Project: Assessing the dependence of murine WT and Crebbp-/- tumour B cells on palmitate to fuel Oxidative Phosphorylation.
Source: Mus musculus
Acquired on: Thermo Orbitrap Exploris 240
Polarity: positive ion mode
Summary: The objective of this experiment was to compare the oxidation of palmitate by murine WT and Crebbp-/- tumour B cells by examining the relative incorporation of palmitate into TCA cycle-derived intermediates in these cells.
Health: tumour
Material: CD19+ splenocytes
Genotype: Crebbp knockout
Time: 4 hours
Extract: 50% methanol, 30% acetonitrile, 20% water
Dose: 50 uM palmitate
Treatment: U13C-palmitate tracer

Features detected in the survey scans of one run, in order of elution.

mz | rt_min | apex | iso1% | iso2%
231.134 | 7.49 | 1.8e5 | - | -
212.139 | 7.49 | 1.5e5 | - | -
469.198 | 7.49 | 1.1e5 | - | -
840.143 | 7.49 | 9.2e4 | - | -
681.596 | 7.49 | 7.6e4 | - | -
753.607 | 7.49 | 6.9e4 | - | -
587.249 | 7.49 | 6.4e4 | - | -
199.133 | 7.49 | 5.9e4 | - | -
648.564 | 7.49 | 5.7e4 | - | -
523.048 | 7.51 | 5.9e5 | - | -
465.099 | 7.51 | 5.4e5 | 14 | 15
186.124 | 7.51 | 4.1e5 | - | -
215.070 | 7.51 | 4.1e5 | - | -
590.114 | 7.51 | 3.0e5 | - | -
715.129 | 7.51 | 2.5e5 | - | -
691.099 | 7.51 | 1.4e5 | - | -
362.084 | 7.51 | 1.4e5 | - | -
212.137 | 7.51 | 1.2e5 | - | -
132.097 | 7.51 | 1.2e5 | - | -
413.998 | 7.51 | 1.2e5 | - | -
273.019 | 7.51 | 9.8e4 | - | -
529.092 | 7.51 | 9.1e4 | - | -
795.059 | 7.51 | 9.1e4 | - | -
284.107 | 7.51 | 8.5e4 | - | -
336.181 | 7.51 | 7.5e4 | - | -
211.169 | 7.51 | 7.5e4 | - | -
801.202 | 7.51 | 6.2e4 | - | -
215.158 | 7.51 | 5.8e4 | - | -
328.187 | 7.51 | 5.5e4 | - | -
93.065 | 7.52 | 2.4e5 | - | -
859.151 | 7.52 | 2.1e5 | 33 | 34
430.073 | 7.52 | 1.1e5 | - | -
404.077 | 7.52 | 1.0e5 | - | -
212.114 | 7.52 | 9.9e4 | - | -
400.029 | 7.52 | 9.5e4 | - | -
676.187 | 7.52 | 7.8e4 | - | -
336.088 | 7.52 | 7.4e4 | - | -
91.052 | 7.52 | 6.6e4 | - | -
301.143 | 7.52 | 6.4e4 | - | -
270.010 | 7.52 | 6.3e4 | - | -
262.144 | 7.52 | 5.6e4 | - | -
204.995 | 7.52 | 5.6e4 | - | -
343.164 | 7.54 | 1.1e6 | 11 | -
148.004 | 7.54 | 3.9e5 | - | -
230.096 | 7.54 | 2.8e5 | - | -
472.266 | 7.54 | 2.0e5 | 32 | -
734.137 | 7.54 | 1.5e5 | - | -
280.092 | 7.54 | 1.1e5 | - | -
551.173 | 7.54 | 1.1e5 | - | -
398.021 | 7.54 | 9.7e4 | - | -
500.072 | 7.54 | 6.3e4 | - | -
117.102 | 7.54 | 6.2e4 | - | -
330.010 | 7.54 | 6.2e4 | - | -
545.030 | 7.54 | 5.9e4 | - | -
212.143 | 7.54 | 5.7e4 | - | -
255.232 | 7.54 | 5.7e4 | - | -
425.363 | 7.54 | 5.4e4 | - | -
133.074 | 7.55 | 9.2e5 | 5 | -
484.107 | 7.55 | 5.9e5 | 11 | 14
609.122 | 7.55 | 1.6e5 | - | -
114.066 | 7.55 | 1.1e5 | - | -
420.015 | 7.55 | 9.6e4 | - | -
251.124 | 7.55 | 9.5e4 | - | -
295.001 | 7.55 | 8.0e4 | - | -
299.160 | 7.55 | 6.7e4 | - | -
314.033 | 7.55 | 6.4e4 | - | -
370.186 | 7.55 | 5.8e4 | - | -
144.982 | 7.57 | 2.2e5 | - | -
484.095 | 7.57 | 7.5e4 | - | -
506.088 | 7.58 | 8.7e4 | - | -
263.146 | 7.58 | 7.5e4 | - | -
95.061 | 7.60 | 9.1e5 | 6 | -
405.200 | 7.60 | 2.5e5 | - | -
570.180 | 7.60 | 2.5e5 | 21 | 22
236.073 | 7.60 | 2.0e5 | 15 | -
359.092 | 7.60 | 1.7e5 | - | -
193.095 | 7.60 | 1.2e5 | - | -
315.301 | 7.60 | 1.0e5 | - | -
421.599 | 7.60 | 6.4e4 | - | -
169.986 | 7.62 | 2.9e5 | - | -
251.054 | 7.62 | 6.7e4 | - | -
109.076 | 7.62 | 5.8e4 | - | -
170.058 | 7.63 | 4.4e5 | - | -
381.146 | 7.63 | 1.1e5 | - | -
405.190 | 7.63 | 6.6e4 | - | -
439.211 | 7.63 | 5.4e4 | - | -
326.160 | 7.63 | 5.4e4 | - | -
129.066 | 7.65 | 4.2e5 | - | -
381.074 | 7.65 | 1.2e5 | - | -
461.139 | 7.65 | 1.1e5 | - | -
216.066 | 7.65 | 6.7e4 | - | -
291.069 | 7.65 | 6.0e4 | - | -
126.137 | 7.65 | 5.6e4 | - | -
406.203 | 7.65 | 5.3e4 | - | -
212.099 | 7.66 | 8.7e5 | - | -
110.071 | 7.66 | 2.9e5 | - | -
445.165 | 7.68 | 1.2e6 | 14 | 9
406.189 | 7.68 | 7.9e4 | - | -
157.074 | 7.68 | 6.4e4 | - | -
321.115 | 7.68 | 6.4e4 | - | -
275.091 | 7.68 | 6.2e4 | - | -
592.162 | 7.68 | 6.0e4 | - | -
100.077 | 7.68 | 5.9e4 | - | -
92.071 | 7.68 | 5.7e4 | - | -
110.027 | 7.69 | 6.0e5 | - | -
106.086 | 7.69 | 3.4e5 | - | -
367.165 | 7.69 | 3.3e5 | 17 | -
217.130 | 7.71 | 1.1e6 | 10 | -
219.136 | 7.71 | 1.0e6 | 6 | -
178.059 | 7.71 | 9.5e4 | - | -
447.691 | 7.71 | 7.1e4 | - | -
405.209 | 7.72 | 1.6e5 | - | -
339.621 | 7.72 | 1.2e5 | - | -
101.071 | 7.74 | 1.0e6 | - | -
175.123 | 7.74 | 4.8e5 | - | -
316.055 | 7.74 | 6.5e4 | - | -
206.139 | 7.74 | 6.0e4 | - | -
717.872 | 7.74 | 5.5e4 | - | -
236.128 | 7.74 | 5.4e4 | - | -
148.073 | 7.76 | 7.3e5 | - | -
191.040 | 7.76 | 3.7e5 | - | -
402.128 | 7.76 | 2.7e5 | - | -
656.253 | 7.76 | 1.6e5 | 32 | -
666.133 | 7.76 | 1.5e5 | - | -
505.161 | 7.76 | 1.1e5 | - | -
380.134 | 7.76 | 9.9e4 | - | -
778.219 | 7.76 | 8.7e4 | - | -
527.143 | 7.76 | 7.0e4 | - | -
250.051 | 7.77 | 6.6e5 | - | -
185.032 | 7.77 | 3.9e5 | - | -
133.061 | 7.77 | 3.9e5 | - | -
222.112 | 7.77 | 2.8e5 | - | -
126.103 | 7.77 | 2.5e5 | - | -
128.082 | 7.77 | 2.1e5 | - | -
225.054 | 7.77 | 2.0e5 | - | -
147.068 | 7.77 | 1.5e5 | - | -
331.093 | 7.77 | 1.5e5 | - | -
210.072 | 7.77 | 1.4e5 | - | -
591.234 | 7.77 | 1.2e5 | - | -
135.066 | 7.77 | 1.0e5 | - | -
147.081 | 7.79 | 6.4e5 | - | -
380.146 | 7.79 | 6.1e5 | - | -
315.115 | 7.79 | 2.4e5 | - | -
337.110 | 7.79 | 2.1e5 | - | -
189.123 | 7.79 | 1.6e5 | - | -
352.124 | 7.79 | 7.4e4 | - | -
477.162 | 7.80 | 2.8e5 | - | -
461.184 | 7.80 | 2.8e5 | 38 | -
147.066 | 7.80 | 2.0e5 | - | -
147.085 | 7.80 | 1.7e5 | - | -
526.203 | 7.80 | 1.4e5 | - | -
483.166 | 7.80 | 7.1e4 | - | -
130.071 | 7.80 | 6.8e4 | - | -
148.074 | 7.82 | 1.2e6 | 9 | -
315.128 | 7.82 | 6.5e5 | 11 | -
152.032 | 7.82 | 2.8e5 | - | -
151.048 | 7.82 | 2.7e5 | - | -
151.090 | 7.82 | 2.1e5 | - | -
337.097 | 7.82 | 1.2e5 | - | -
493.107 | 7.82 | 8.0e4 | - | -
359.162 | 7.82 | 7.8e4 | - | -
499.144 | 7.82 | 7.6e4 | - | -
270.148 | 7.82 | 6.0e4 | - | -
425.363 | 7.82 | 5.9e4 | - | -
436.142 | 7.82 | 5.8e4 | - | -
483.179 | 7.82 | 5.7e4 | - | -
293.146 | 7.83 | 1.0e6 | 12 | -
135.067 | 7.83 | 1.5e5 | - | -
226.050 | 7.83 | 1.0e5 | - | -
542.181 | 7.83 | 9.7e4 | - | -
529.287 | 7.83 | 9.0e4 | - | -
381.150 | 7.83 | 8.0e4 | - | -
369.020 | 7.83 | 7.4e4 | - | -
185.117 | 7.83 | 5.5e4 | - | -
152.093 | 7.85 | 6.1e5 | - | -
171.076 | 7.85 | 3.7e5 | - | -
85.048 | 7.85 | 2.6e5 | - | -
223.144 | 7.85 | 2.0e5 | - | -
447.169 | 7.85 | 1.2e5 | - | -
226.993 | 7.85 | 1.1e5 | - | -
198.128 | 7.85 | 5.8e4 | - | -
329.280 | 7.85 | 5.7e4 | - | -
662.178 | 7.85 | 5.4e4 | - | -
126.055 | 7.85 | 5.3e4 | - | -
148.060 | 7.86 | 6.2e5 | - | -
146.092 | 7.86 | 3.2e5 | 17 | -
147.082 | 7.86 | 3.1e5 | - | -
130.053 | 7.86 | 2.9e5 | - | -
130.054 | 7.86 | 2.7e5 | - | -
147.052 | 7.86 | 2.4e5 | - | -
147.100 | 7.86 | 2.1e5 | - | -
131.047 | 7.86 | 1.4e5 | - | -
188.092 | 7.86 | 1.1e5 | - | -
297.243 | 7.86 | 8.8e4 | - | -
301.112 | 7.86 | 7.8e4 | - | -
130.054 | 7.86 | 7.4e4 | - | -
855.841 | 7.86 | 6.8e4 | - | -
130.056 | 7.86 | 6.6e4 | - | -
147.073 | 7.88 | 9.7e5 | - | -
516.122 | 7.88 | 3.2e5 | - | -
494.140 | 7.88 | 1.5e5 | - | -
340.154 | 7.88 | 1.4e5 | - | -
327.008 | 7.88 | 1.0e5 | - | -
206.102 | 7.88 | 9.0e4 | - | -
220.133 | 7.88 | 8.9e4 | - | -
350.327 | 7.88 | 8.5e4 | - | -
317.077 | 7.88 | 7.9e4 | - | -
232.112 | 7.88 | 6.3e4 | - | -
323.094 | 7.88 | 5.8e4 | - | -
150.067 | 7.89 | 4.7e5 | - | -
147.070 | 7.89 | 3.1e5 | - | -
581.141 | 7.89 | 2.9e5 | 23 | -
349.068 | 7.89 | 2.7e5 | - | -
538.104 | 7.89 | 1.3e5 | - | -
301.100 | 7.89 | 9.5e4 | - | -
463.146 | 7.89 | 8.1e4 | - | -
290.072 | 7.89 | 7.3e4 | - | -
386.026 | 7.89 | 7.3e4 | - | -
97.028 | 7.89 | 5.9e4 | - | -
87.018 | 7.89 | 5.6e4 | - | -
161.107 | 7.91 | 8.0e5 | - | -
344.149 | 7.91 | 3.9e5 | - | -
695.134 | 7.91 | 2.6e5 | 28 | -
152.074 | 7.91 | 2.3e5 | - | -
717.116 | 7.91 | 1.5e5 | - | -
449.131 | 7.91 | 9.3e4 | - | -
433.153 | 7.91 | 9.2e4 | - | -
134.058 | 7.91 | 8.4e4 | - | -
365.105 | 7.91 | 5.9e4 | - | -
323.081 | 7.91 | 5.9e4 | - | -
530.022 | 7.91 | 5.5e4 | - | -
426.048 | 7.92 | 5.3e5 | - | -
87.055 | 7.92 | 5.2e5 | - | -
155.043 | 7.92 | 4.9e5 | - | -
116.034 | 7.92 | 2.3e5 | - | -
133.058 | 7.92 | 1.0e5 | - | -
88.039 | 7.92 | 9.8e4 | - | -
855.740 | 7.92 | 9.3e4 | - | -
303.061 | 7.92 | 7.2e4 | - | -
168.096 | 7.92 | 6.8e4 | - | -
498.172 | 7.92 | 6.5e4 | - | -
287.084 | 7.92 | 6.3e4 | - | -
502.106 | 7.92 | 5.6e4 | - | -
177.025 | 7.94 | 2.2e5 | - | -
541.148 | 7.94 | 1.2e5 | - | -
136.062 | 7.94 | 6.5e4 | - | -
235.634 | 7.94 | 6.4e4 | - | -
392.035 | 7.94 | 6.3e4 | - | -
171.017 | 7.94 | 6.0e4 | - | -
258.153 | 7.94 | 5.3e4 | - | -
198.120 | 7.94 | 5.3e4 | - | -
370.052 | 7.95 | 8.6e5 | 12 | -
86.060 | 7.95 | 7.2e5 | - | -
637.136 | 7.95 | 5.6e5 | 32 | -
106.077 | 7.95 | 5.1e5 | - | -
107.081 | 7.95 | 2.6e5 | - | -
855.942 | 7.95 | 1.5e5 | - | -
677.137 | 7.95 | 9.3e4 | - | -
524.088 | 7.95 | 8.3e4 | - | -
405.200 | 7.95 | 8.1e4 | - | -
388.113 | 7.95 | 8.0e4 | - | -
448.030 | 7.95 | 7.6e4 | - | -
82.053 | 7.95 | 6.3e4 | - | -
201.112 | 7.95 | 5.6e4 | - | -
209.154 | 7.95 | 5.5e4 | - | -
95.061 | 7.97 | 9.1e5 | - | -
147.073 | 7.97 | 1.7e5 | - | -
875.205 | 7.97 | 8.8e4 | - | -
332.562 | 7.99 | 3.0e5 | - | -
686.099 | 7.99 | 2.0e5 | 26 | -
469.071 | 7.99 | 9.1e4 | - | -
157.097 | 7.99 | 6.8e4 | - | -
655.155 | 8.00 | 2.0e5 | - | -
73.791 | 8.00 | 9.9e4 | - | -
86.097 | 8.00 | 7.3e4 | - | -
122.081 | 8.00 | 6.1e4 | - | -
126.103 | 8.02 | 1.2e5 | - | -
111.055 | 8.02 | 1.1e5 | - | -
323.145 | 8.02 | 7.9e4 | - | -
152.074 | 8.03 | 8.0e5 | - | -
346.047 | 8.03 | 2.2e5 | - | -
91.058 | 8.03 | 8.3e4 | - | -
242.158 | 8.03 | 6.2e4 | - | -
199.133 | 8.03 | 5.9e4 | - | -
77.023 | 8.03 | 5.8e4 | - | -
255.196 | 8.03 | 5.7e4 | - | -
247.094 | 8.03 | 5.6e4 | - | -
108.084 | 8.05 | 4.2e5 | - | -
301.143 | 8.05 | 1.7e5 | - | -
326.108 | 8.05 | 1.3e5 | - | -
179.048 | 8.05 | 1.1e5 | - | -
335.090 | 8.05 | 9.6e4 | - | -
299.160 | 8.05 | 8.3e4 | - | -
348.089 | 8.05 | 5.8e4 | - | -
123.092 | 8.05 | 5.7e4 | - | -
104.068 | 8.06 | 2.2e5 | - | -
123.055 | 8.06 | 2.2e5 | - | -
104.069 | 8.06 | 2.1e5 | - | -
486.281 | 8.06 | 2.0e5 | - | -
318.169 | 8.06 | 1.6e5 | 35 | -
104.074 | 8.06 | 1.0e5 | - | -
128.071 | 8.06 | 7.2e4 | - | -
182.190 | 8.06 | 6.5e4 | - | -
215.158 | 8.06 | 5.7e4 | - | -
76.021 | 8.06 | 5.5e4 | - | -
90.074 | 8.06 | 5.4e4 | - | -
482.405 | 8.06 | 5.3e4 | - | -
132.057 | 8.08 | 4.7e5 | - | -
615.175 | 8.08 | 4.2e5 | 23 | -
311.101 | 8.08 | 3.7e5 | - | -
513.139 | 8.08 | 2.9e5 | 20 | -
637.157 | 8.08 | 2.5e5 | 28 | -
352.055 | 8.08 | 1.9e5 | - | -
309.089 | 8.08 | 1.6e5 | - | -
89.070 | 8.08 | 1.3e5 | - | -
524.196 | 8.08 | 7.6e4 | - | -
563.143 | 8.08 | 6.9e4 | - | -
847.183 | 8.08 | 6.4e4 | - | -
227.139 | 8.08 | 5.9e4 | - | -
513.127 | 8.08 | 5.5e4 | - | -
541.161 | 8.09 | 5.2e5 | 22 | 12
313.108 | 8.09 | 4.9e5 | - | -
491.157 | 8.09 | 4.7e5 | 19 | -
312.105 | 8.09 | 2.9e5 | - | -
306.075 | 8.09 | 2.0e5 | - | -
104.073 | 8.09 | 1.5e5 | - | -
177.033 | 8.09 | 1.0e5 | - | -
212.139 | 8.09 | 9.8e4 | - | -
532.140 | 8.09 | 7.6e4 | - | -
233.059 | 8.09 | 7.0e4 | - | -
87.055 | 8.09 | 5.7e4 | - | -
153.077 | 8.11 | 1.0e6 | - | -
101.060 | 8.11 | 1.1e5 | - | -
212.054 | 8.11 | 8.8e4 | - | -
477.114 | 8.11 | 7.3e4 | - | -
493.092 | 8.11 | 7.1e4 | - | -
292.142 | 8.11 | 6.6e4 | - | -
535.121 | 8.11 | 6.5e4 | - | -
89.071 | 8.11 | 6.4e4 | - | -
212.143 | 8.11 | 6.1e4 | - | -
227.164 | 8.11 | 5.5e4 | - | -
148.056 | 8.12 | 1.5e5 | - | -
80.050 | 8.12 | 6.5e4 | - | -
118.086 | 8.14 | 1.2e6 | 5 | -
365.207 | 8.14 | 3.1e5 | - | -
768.123 | 8.14 | 2.0e5 | 35 | -
131.118 | 8.14 | 1.0e5 | - | -
149.023 | 8.14 | 7.4e4 | - | -
163.133 | 8.14 | 5.6e4 | - | -
227.034 | 8.14 | 5.5e4 | - | -
169.097 | 8.14 | 5.4e4 | - | -
363.162 | 8.15 | 1.6e5 | - | -
329.174 | 8.15 | 1.2e5 | - | -
855.742 | 8.15 | 9.7e4 | - | -
439.211 | 8.15 | 9.0e4 | - | -
168.044 | 8.15 | 8.7e4 | - | -
229.199 | 8.15 | 8.6e4 | - | -
265.118 | 8.15 | 6.0e4 | - | -
147.092 | 8.17 | 3.6e5 | - | -
168.069 | 8.17 | 1.6e5 | - | -
280.121 | 8.17 | 1.4e5 | - | -
380.174 | 8.17 | 9.4e4 | - | -
345.084 | 8.17 | 9.1e4 | - | -
131.034 | 8.17 | 7.3e4 | - | -
170.096 | 8.17 | 5.9e4 | - | -
192.159 | 8.17 | 5.8e4 | - | -
279.159 | 8.17 | 5.4e4 | - | -
438.179 | 8.17 | 5.4e4 | - | -
134.063 | 8.19 | 5.0e5 | - | -
103.058 | 8.19 | 3.8e5 | - | -
362.159 | 8.19 | 2.9e5 | - | -
319.090 | 8.19 | 1.5e5 | - | -
361.183 | 8.19 | 1.3e5 | - | -
364.165 | 8.19 | 9.3e4 | - | -
297.120 | 8.19 | 9.1e4 | - | -
335.067 | 8.19 | 8.6e4 | - | -
553.119 | 8.19 | 8.1e4 | - | -
172.049 | 8.19 | 8.1e4 | - | -
323.102 | 8.19 | 7.7e4 | - | -
333.061 | 8.19 | 7.1e4 | - | -
394.353 | 8.19 | 7.1e4 | - | -
76.039 | 8.20 | 1.2e6 | - | -
131.053 | 8.20 | 1.0e6 | - | -
86.051 | 8.20 | 6.2e5 | - | -
104.062 | 8.20 | 4.6e5 | - | -
87.055 | 8.20 | 2.9e5 | - | -
135.067 | 8.20 | 2.2e5 | - | -
170.042 | 8.20 | 1.5e5 | - | -
505.222 | 8.20 | 9.7e4 | - | -
232.118 | 8.20 | 8.3e4 | - | -
484.127 | 8.20 | 8.1e4 | - | -
301.147 | 8.20 | 8.0e4 | - | -
422.185 | 8.20 | 7.3e4 | - | -
331.202 | 8.20 | 6.0e4 | - | -
199.133 | 8.20 | 5.9e4 | - | -
85.048 | 8.22 | 4.0e5 | - | -
192.024 | 8.22 | 2.3e5 | - | -
105.065 | 8.22 | 2.3e5 | - | -
317.083 | 8.22 | 1.6e5 | - | -
212.137 | 8.22 | 1.4e5 | - | -
